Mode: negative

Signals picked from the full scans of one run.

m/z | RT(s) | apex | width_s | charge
146.898 | 346 | 3.0e1 | 73 | -
716.257 | 347 | 3.1e1 | 4 | -
856.180 | 349 | 4.9e1 | 6 | -
720.282 | 355 | 5.7e1 | 5 | -
896.145 | 355 | 5.6e1 | 4 | -
880.180 | 355 | 5.1e1 | 7 | -
747.263 | 355 | 3.3e1 | 7 | -
874.152 | 355 | 3.0e1 | 5 | -
933.106 | 355 | 2.7e1 | 11 | -
928.119 | 355 | 2.6e1 | 11 | -
734.292 | 356 | 1.6e4 | 4 | 1
732.276 | 356 | 8.9e2 | 5 | 1
790.213 | 356 | 6.9e2 | 5 | 1
1470.597 | 356 | 5.0e2 | 4 | 1
860.175 | 356 | 3.3e2 | 4 | 1
787.206 | 356 | 3.3e2 | 5 | 1
859.174 | 356 | 2.7e2 | 8 | -
748.272 | 356 | 2.5e2 | 5 | 1
852.232 | 356 | 2.3e2 | 6 | -
856.178 | 356 | 1.9e2 | 5 | -
750.281 | 356 | 1.8e2 | 5 | 1
864.176 | 356 | 1.8e2 | 5 | 1
858.175 | 356 | 1.6e2 | 5 | -
1525.513 | 356 | 1.3e2 | 3 | -
786.198 | 356 | 1.3e2 | 6 | -
1467.574 | 356 | 1.2e2 | 6 | -
853.223 | 356 | 1.1e2 | 5 | -
782.279 | 356 | 1.1e2 | 8 | -
716.242 | 356 | 1.0e2 | 8 | 1
718.255 | 356 | 1.0e2 | 5 | 1
892.138 | 356 | 8.3e1 | 5 | -
730.258 | 356 | 7.8e1 | 7 | -
829.207 | 356 | 7.8e1 | 7 | -
894.147 | 356 | 7.7e1 | 4 | -
598.235 | 356 | 7.3e1 | 5 | -
890.136 | 356 | 6.0e1 | 7 | 1
826.186 | 356 | 5.9e1 | 6 | -
889.133 | 356 | 5.7e1 | 7 | -
876.174 | 356 | 5.7e1 | 6 | -
877.176 | 356 | 5.2e1 | 7 | 1
736.561 | 356 | 4.2e1 | 9 | -
768.269 | 356 | 3.8e1 | 7 | -
918.104 | 356 | 3.6e1 | 5 | -
780.268 | 356 | 3.4e1 | 4 | -
912.130 | 356 | 3.3e1 | 4 | -
887.140 | 356 | 3.0e1 | 6 | -
781.269 | 356 | 2.9e1 | 6 | -
883.174 | 356 | 2.8e1 | 7 | -
920.099 | 356 | 2.6e1 | 10 | -
1596.467 | 356 | 2.6e1 | 5 | -
704.280 | 357 | 1.2e3 | 5 | 1
702.260 | 357 | 9.3e1 | 6 | -
760.205 | 357 | 8.0e1 | 7 | -
674.269 | 357 | 5.8e1 | 9 | -
703.276 | 357 | 4.6e1 | 7 | -
707.280 | 357 | 4.4e1 | 8 | -
822.216 | 357 | 3.6e1 | 8 | -
675.273 | 358 | 4.3e1 | 5 | -
159.893 | 359 | 5.5e1 | 60 | -
299.188 | 359 | 3.8e1 | 7 | -
156.895 | 359 | 3.4e1 | 16 | -
476.109 | 360 | 4.9e2 | 4 | -
492.103 | 360 | 3.9e2 | 5 | 1
164.892 | 363 | 4.5e1 | 8 | -
160.893 | 364 | 4.6e1 | 63 | -
158.893 | 374 | 3.1e1 | 70 | -
144.894 | 375 | 3.2e1 | 11 | -
748.306 | 376 | 1.3e2 | 7 | 1
658.280 | 377 | 2.9e1 | 7 | -
718.300 | 378 | 4.7e1 | 10 | 1
156.894 | 378 | 3.1e1 | 12 | -
688.285 | 383 | 2.3e2 | 5 | 1
116.928 | 383 | 4.5e1 | 66 | -
146.902 | 390 | 3.4e1 | 8 | -
161.893 | 392 | 3.8e1 | 17 | -
156.895 | 398 | 3.4e1 | 35 | -
597.258 | 401 | 8.2e1 | 5 | -
146.898 | 407 | 3.1e1 | 49 | -
485.239 | 411 | 7.4e1 | 6 | -
585.143 | 412 | 2.6e1 | 7 | -
161.893 | 414 | 3.3e1 | 95 | -
158.892 | 420 | 3.4e1 | 65 | -
459.108 | 422 | 6.7e1 | 6 | -
160.894 | 422 | 4.6e1 | 18 | -
327.217 | 429 | 9.8e1 | 8 | -
156.894 | 430 | 3.5e1 | 32 | -
159.893 | 436 | 4.2e1 | 171 | -
160.892 | 438 | 4.2e1 | 13 | -
164.894 | 442 | 4.4e1 | 95 | -
146.898 | 454 | 3.0e1 | 38 | -
329.234 | 457 | 1.1e2 | 12 | 1
164.896 | 471 | 3.4e1 | 9 | -
160.894 | 475 | 4.0e1 | 26 | -
164.893 | 475 | 3.1e1 | 9 | -
164.895 | 490 | 3.1e1 | 8 | -
156.895 | 491 | 3.6e1 | 68 | -
160.892 | 493 | 4.5e1 | 39 | -
146.900 | 495 | 3.4e1 | 56 | -
158.894 | 498 | 3.0e1 | 11 | -
144.897 | 518 | 3.2e1 | 8 | -
